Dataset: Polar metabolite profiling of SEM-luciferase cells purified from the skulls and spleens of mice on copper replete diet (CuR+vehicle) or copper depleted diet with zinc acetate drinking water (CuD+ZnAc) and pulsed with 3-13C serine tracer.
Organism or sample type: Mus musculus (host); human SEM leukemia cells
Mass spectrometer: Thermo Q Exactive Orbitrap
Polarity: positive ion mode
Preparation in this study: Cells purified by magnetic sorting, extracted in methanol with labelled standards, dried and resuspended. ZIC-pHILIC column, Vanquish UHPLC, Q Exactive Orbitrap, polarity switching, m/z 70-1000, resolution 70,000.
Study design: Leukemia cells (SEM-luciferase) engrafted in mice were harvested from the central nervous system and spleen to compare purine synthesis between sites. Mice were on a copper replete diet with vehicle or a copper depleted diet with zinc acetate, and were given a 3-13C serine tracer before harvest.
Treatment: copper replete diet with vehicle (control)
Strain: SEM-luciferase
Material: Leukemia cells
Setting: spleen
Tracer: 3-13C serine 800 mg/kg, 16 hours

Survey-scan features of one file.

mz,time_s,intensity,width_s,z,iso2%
148.060,898,2.5e6,5,-,-
74.096,920,6.6e6,6,-,-
74.096,926,6.4e6,11,-,-
74.096,940,6.3e6,11,-,-
338.328,951,1.9e6,126,1,-
74.096,952,6.5e6,7,-,-
74.096,965,6.5e6,8,-,-
74.096,968,6.1e6,4,-,-
146.165,985,5.5e6,54,-,-
74.096,987,6.4e6,22,-,-
74.096,992,6.4e6,5,-,-
74.096,996,6.0e6,7,-,-
74.096,1002,5.5e6,12,-,-
74.096,1021,5.5e6,13,-,-
74.096,1035,5.4e6,12,-,-
74.096,1041,5.0e6,8,-,-
